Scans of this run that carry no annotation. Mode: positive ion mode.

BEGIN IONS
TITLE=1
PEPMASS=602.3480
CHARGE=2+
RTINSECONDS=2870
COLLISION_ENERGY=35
188.162 6
204.980 7
251.096 10
292.215 27
402.280 9
420.230 17
461.286 69
480.397 6
500.392 16
515.300 5
533.257 7
536.995 17
584.623 21
593.371 40
594.069 9
671.405 17
725.571 6
743.474 99
784.569 62
912.568 100
999.646 46
1000.794 8
END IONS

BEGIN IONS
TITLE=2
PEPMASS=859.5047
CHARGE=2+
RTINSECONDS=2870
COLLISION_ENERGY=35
731.415 60
732.046 59
736.084 15
736.708 16
745.092 63
787.724 13
792.969 43
801.497 65
802.338 58
842.496 15
851.111 100
851.758 66
1096.648 15
1151.696 22
1152.818 40
1153.861 20
1261.767 39
1262.730 17
1265.980 17
1278.776 15
1462.078 17
1471.875 16
END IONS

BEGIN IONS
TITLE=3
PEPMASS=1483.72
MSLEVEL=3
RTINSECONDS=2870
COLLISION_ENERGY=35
521.220 24
890.628 18
922.669 21
942.641 28
1075.414 53
1084.690 100
1136.822 10
1168.546 36
1237.989 35
1264.685 19
1320.734 25
1348.856 17
1360.777 17
1465.958 53
END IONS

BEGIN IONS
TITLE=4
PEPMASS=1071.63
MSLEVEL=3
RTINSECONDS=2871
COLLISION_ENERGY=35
383.940 9
400.994 17
417.286 13
507.038 9
547.563 32
581.420 9
649.886 13
664.260 13
707.385 17
766.321 32
772.104 12
827.588 30
841.397 14
871.719 13
908.732 21
927.093 14
972.438 11
1026.947 17
1035.917 13
1043.667 61
1053.657 100
1060.510 16
END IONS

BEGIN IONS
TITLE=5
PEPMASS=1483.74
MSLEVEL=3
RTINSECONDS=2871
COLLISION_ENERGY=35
433.300 29
615.214 11
712.319 12
741.376 8
759.236 11
839.605 11
857.721 14
875.459 11
977.978 15
984.569 14
1071.630 15
1076.435 21
1083.724 11
1119.704 13
1193.586 20
1221.623 9
1238.797 18
1266.651 18
1350.778 32
1366.571 9
1378.994 33
1465.569 100
END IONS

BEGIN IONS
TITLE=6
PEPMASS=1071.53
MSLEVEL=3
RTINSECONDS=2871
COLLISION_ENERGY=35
365.316 10
458.424 7
490.954 7
609.402 34
664.262 14
696.410 16
707.170 7
772.445 14
783.475 12
799.692 10
809.213 10
809.842 26
827.388 71
908.652 30
917.462 12
924.555 7
929.423 19
972.511 14
974.504 8
1026.682 12
1043.521 48
1053.640 100
END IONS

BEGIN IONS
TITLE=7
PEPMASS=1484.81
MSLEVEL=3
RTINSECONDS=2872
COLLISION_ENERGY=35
513.588 25
588.398 21
609.641 27
627.531 21
680.725 33
821.600 20
858.636 20
869.481 21
876.429 32
977.440 21
1084.483 27
1119.666 36
1148.917 20
1221.841 52
1239.855 19
1302.616 25
1310.166 33
1361.434 44
1370.857 20
1455.791 44
1465.938 88
1466.802 100
END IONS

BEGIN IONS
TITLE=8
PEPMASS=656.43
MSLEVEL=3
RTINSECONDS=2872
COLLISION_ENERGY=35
229.001 10
244.153 58
264.128 10
280.169 18
282.132 9
282.981 6
300.378 7
357.309 19
367.387 24
385.321 24
395.259 81
413.278 100
431.371 7
444.509 9
510.318 8
511.285 9
528.289 12
593.053 14
620.435 11
621.524 11
638.474 14
639.649 31
END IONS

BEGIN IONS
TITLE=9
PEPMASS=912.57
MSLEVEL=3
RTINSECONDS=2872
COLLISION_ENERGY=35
275.977 8
421.370 18
464.113 15
492.082 9
534.372 12
572.229 23
574.385 10
589.536 10
662.445 37
685.319 14
702.555 56
742.930 14
770.407 34
781.522 9
783.477 9
784.422 9
799.192 45
801.698 18
877.458 19
884.549 71
894.546 33
895.529 100
END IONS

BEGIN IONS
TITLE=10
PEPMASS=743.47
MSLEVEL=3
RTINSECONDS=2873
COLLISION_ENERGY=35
242.114 14
263.055 17
341.578 23
383.473 13
403.423 52
406.792 33
420.367 11
434.180 25
435.028 11
452.418 100
494.304 17
504.394 22
516.196 12
521.524 44
533.198 70
539.164 75
579.277 26
646.399 17
707.289 31
708.442 11
725.685 92
726.575 42
END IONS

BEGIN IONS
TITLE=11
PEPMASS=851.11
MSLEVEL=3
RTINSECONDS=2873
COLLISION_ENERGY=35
240.059 14
436.348 8
437.278 9
489.984 14
521.562 7
550.365 10
559.999 22
602.285 11
606.369 11
673.054 8
679.579 32
721.928 8
722.676 12
732.005 12
735.983 45
779.404 13
783.150 12
792.462 100
793.148 36
824.664 8
832.974 7
842.311 36
END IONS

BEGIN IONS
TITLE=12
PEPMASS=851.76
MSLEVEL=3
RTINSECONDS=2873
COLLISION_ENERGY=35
338.225 12
377.063 12
393.234 10
521.490 10
549.231 37
589.312 16
608.552 17
631.219 64
668.499 30
673.158 37
679.464 15
680.108 45
722.353 31
727.018 20
736.017 100
736.631 18
742.739 13
792.534 67
793.224 59
801.653 9
803.600 13
842.538 100
END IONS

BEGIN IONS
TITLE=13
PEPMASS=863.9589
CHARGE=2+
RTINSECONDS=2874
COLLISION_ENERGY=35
244.176 4
357.190 4
463.356 10
656.422 49
657.430 4
707.384 37
708.183 4
791.155 5
1020.579 59
1021.674 14
1071.545 86
1072.563 12
1167.942 4
1264.599 56
1265.569 6
1370.701 14
1371.807 3
1427.845 13
1428.827 4
1465.571 4
1483.685 100
1484.845 25
END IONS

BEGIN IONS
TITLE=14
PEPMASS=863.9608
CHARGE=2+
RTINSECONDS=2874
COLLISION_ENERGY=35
244.156 4
463.326 6
517.447 4
656.467 53
707.341 37
820.088 3
830.598 4
983.017 4
989.119 4
1020.559 82
1071.447 79
1246.972 5
1263.934 8
1264.695 51
1316.995 3
1427.615 22
1465.731 4
1483.734 100
END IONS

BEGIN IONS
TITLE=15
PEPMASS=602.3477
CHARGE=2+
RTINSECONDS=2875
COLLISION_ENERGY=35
204.981 9
250.998 6
292.249 21
402.131 9
420.328 16
461.276 59
480.435 11
500.526 20
536.942 35
562.345 5
584.315 14
585.290 7
593.456 34
671.450 14
743.425 100
744.409 15
784.549 20
834.570 4
912.551 52
913.627 10
936.019 8
999.583 27
END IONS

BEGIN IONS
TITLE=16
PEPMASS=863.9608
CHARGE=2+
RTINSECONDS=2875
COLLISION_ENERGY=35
463.269 7
623.669 3
656.397 39
657.468 15
707.387 21
708.378 14
889.707 6
930.701 5
1020.630 34
1021.696 34
1071.581 49
1072.604 58
1073.501 4
1247.843 3
1264.758 15
1265.749 38
1371.623 10
1372.776 3
1428.770 12
1484.097 29
1484.766 100
1485.824 13
END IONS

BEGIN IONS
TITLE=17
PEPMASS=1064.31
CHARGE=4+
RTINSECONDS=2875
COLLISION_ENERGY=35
1304.771 42
1895.178 5
1937.910 20
1951.294 100
1952.294 7
1954.297 7
1957.398 13
1961.419 10
1962.547 4
1963.575 4
1964.726 6
1965.725 5
1970.235 42
1970.848 19
1971.667 4
1976.481 4
1979.221 5
1985.645 14
1987.689 16
1989.032 5
1990.292 6
1998.107 6
END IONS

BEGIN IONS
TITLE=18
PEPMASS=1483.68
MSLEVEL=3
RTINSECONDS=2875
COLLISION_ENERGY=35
533.615 36
711.848 17
741.275 14
772.755 42
857.482 59
922.652 32
1006.488 75
1090.540 63
1096.212 14
1119.448 36
1386.552 51
1416.434 21
1447.866 19
1465.979 100
END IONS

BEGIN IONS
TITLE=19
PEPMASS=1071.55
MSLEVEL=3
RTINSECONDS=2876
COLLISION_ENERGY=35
337.216 33
365.376 20
408.328 13
483.410 17
519.456 37
591.742 20
609.459 42
636.483 21
661.195 21
689.479 30
712.674 13
765.689 16
766.732 16
809.631 28
814.642 38
827.625 100
843.562 22
871.739 23
908.483 14
972.776 13
1043.570 62
1053.517 95
END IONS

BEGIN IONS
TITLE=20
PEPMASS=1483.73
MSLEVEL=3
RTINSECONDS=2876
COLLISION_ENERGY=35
741.713 37
1011.097 41
1187.663 50
1384.698 100
1465.522 47
END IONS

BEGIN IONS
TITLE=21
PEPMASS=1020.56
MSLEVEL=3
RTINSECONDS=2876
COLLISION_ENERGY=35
532.234 45
577.535 67
617.525 9
655.919 28
656.543 57
664.629 50
727.062 16
777.414 100
976.972 37
END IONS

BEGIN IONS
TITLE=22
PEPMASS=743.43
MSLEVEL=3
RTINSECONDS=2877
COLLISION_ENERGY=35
211.011 25
274.355 23
310.258 23
339.034 9
376.528 8
385.362 26
393.079 12
402.243 85
403.174 15
406.445 19
411.344 10
430.639 11
434.245 15
452.251 81
482.375 8
493.437 51
494.129 19
521.431 72
533.157 43
539.418 55
708.617 17
725.602 100
END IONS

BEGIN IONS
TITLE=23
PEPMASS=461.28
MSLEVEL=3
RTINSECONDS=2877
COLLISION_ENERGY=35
127.617 3
137.625 9
223.058 11
251.191 100
318.819 6
330.122 4
348.309 21
392.330 41
433.351 21
443.393 5
END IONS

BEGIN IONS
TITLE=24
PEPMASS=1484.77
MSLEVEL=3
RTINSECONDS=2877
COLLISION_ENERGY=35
528.322 41
531.177 27
857.656 15
860.353 17
875.379 24
957.315 71
966.889 32
978.921 73
1063.653 48
1153.946 61
1166.973 23
1235.564 70
1283.602 34
1303.896 37
1324.720 86
1413.292 17
1462.221 11
1465.647 100
1467.167 31
END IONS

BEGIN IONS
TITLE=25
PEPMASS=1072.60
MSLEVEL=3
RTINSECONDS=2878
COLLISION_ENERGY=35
322.435 5
466.300 9
563.253 5
566.549 25
609.608 54
656.616 8
664.267 13
665.470 45
673.237 17
690.303 17
714.184 6
715.335 17
773.741 14
793.693 35
810.160 11
828.380 30
838.123 8
985.707 17
1044.565 100
1054.577 91
END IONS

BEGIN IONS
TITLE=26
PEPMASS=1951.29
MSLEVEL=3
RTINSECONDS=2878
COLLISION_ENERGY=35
1836.374 12
1858.877 15
1875.726 9
1897.521 19
1900.035 13
1906.314 26
1907.728 21
1910.438 9
1911.695 77
1913.587 10
1917.203 100
1919.570 14
1929.994 27
1932.512 19
1933.493 25
1934.550 50
1935.749 19
1937.323 32
1938.065 15
1940.229 12
1944.160 10
1946.419 88
END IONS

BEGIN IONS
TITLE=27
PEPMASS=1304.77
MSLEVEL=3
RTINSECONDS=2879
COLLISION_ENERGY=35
589.115 17
683.084 7
691.408 51
725.419 15
886.651 22
1011.392 24
1108.439 44
1155.406 15
1181.332 64
1188.692 31
1206.139 37
1222.289 15
1242.802 10
1248.871 39
1255.995 100
1261.357 22
1289.578 8
1290.302 17
1294.469 13
END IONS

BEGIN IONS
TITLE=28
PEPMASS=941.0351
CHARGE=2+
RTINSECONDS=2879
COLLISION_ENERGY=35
617.365 6
730.680 24
731.564 11
787.399 7
795.577 5
812.366 6
826.165 54
827.241 7
874.047 9
882.792 100
898.721 8
1090.798 8
1094.775 15
1139.643 8
1151.706 31
1152.749 15
1264.844 11
1265.780 7
1440.786 26
1441.843 14
1460.900 14
1461.997 11
END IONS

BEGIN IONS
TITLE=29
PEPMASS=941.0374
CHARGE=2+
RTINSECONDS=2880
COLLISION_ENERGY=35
441.309 6
615.613 5
730.665 20
787.584 8
795.620 7
812.119 7
817.047 6
826.038 59
868.727 7
873.819 13
882.622 100
898.677 12
983.518 8
1090.501 6
1094.729 24
1139.793 12
1151.815 33
1264.944 12
1440.875 27
1460.935 22
1590.031 5
1871.663 26
END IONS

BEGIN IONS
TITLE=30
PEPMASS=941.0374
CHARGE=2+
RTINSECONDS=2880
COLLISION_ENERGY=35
730.595 24
731.598 17
787.503 8
826.295 62
827.150 16
868.803 8
874.707 12
882.794 100
883.549 37
898.712 10
899.743 10
1094.683 14
1095.682 13
1139.705 10
1140.641 9
1151.769 27
1152.766 26
1265.939 10
1440.847 15
1441.875 26
1461.052 11
1461.959 17
END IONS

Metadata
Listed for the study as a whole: food metagenome, blank sample
Mass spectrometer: LTQ-FT (Thermo Fisher Scientific)
Sample: food: Lactic acid bacteria beverages; organism: food metagenome
Dataset: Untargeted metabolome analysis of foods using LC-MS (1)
